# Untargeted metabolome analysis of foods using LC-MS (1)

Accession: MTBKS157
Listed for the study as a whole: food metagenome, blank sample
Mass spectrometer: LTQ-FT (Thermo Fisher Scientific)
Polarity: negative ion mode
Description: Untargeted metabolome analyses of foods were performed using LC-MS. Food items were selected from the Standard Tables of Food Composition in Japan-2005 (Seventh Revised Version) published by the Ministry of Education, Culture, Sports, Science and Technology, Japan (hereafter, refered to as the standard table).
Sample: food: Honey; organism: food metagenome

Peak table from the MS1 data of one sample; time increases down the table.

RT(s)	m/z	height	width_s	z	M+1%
688	612.642	5.5e4	71	-	-
688	1317.376	5.2e4	12	2	91
690	601.130	3.7e6	12	1	15
690	891.267	1.8e6	12	1	31
690	845.264	8.7e5	12	1	28
690	943.238	7.4e5	10	1	31
690	617.125	4.4e5	12	1	19
690	861.258	3.9e5	14	1	30
690	1065.302	1.2e5	10	2	90
690	474.142	9.2e4	14	1	19
690	1236.356	8.5e4	10	2	96
690	1146.327	8.1e4	8	1	47
690	959.233	5.6e4	12	-	-
691	455.076	4.0e5	11	1	10
691	587.153	1.9e5	11	1	19
691	1187.369	9.0e4	17	1	56
691	797.184	8.2e4	10	-	-
691	358.104	7.9e4	8	-	-
691	537.057	5.7e4	9	-	-
693	439.081	6.2e6	11	1	10
693	781.188	2.6e6	9	1	22
693	984.280	1.3e5	11	1	32
693	1155.332	9.8e4	13	2	73
693	1123.296	8.6e4	10	1	40
693	984.782	7.5e4	11	-	-
693	690.490	5.5e4	13	-	-
693	1326.383	5.4e4	10	2	93
693	613.772	5.2e4	10	-	-
695	729.218	3.4e6	13	1	24
695	683.214	2.5e6	13	1	22
695	699.209	1.8e6	11	1	20
695	1074.308	1.5e5	11	2	85
695	903.256	9.7e4	10	2	64
695	221.066	9.6e4	15	-	-
695	263.076	9.4e4	15	1	12
695	281.086	6.2e4	15	-	-
695	1245.361	6.1e4	11	1	62
697	387.111	3.1e6	13	1	10
697	357.101	2.8e6	11	1	9
697	341.106	8.8e5	15	-	-
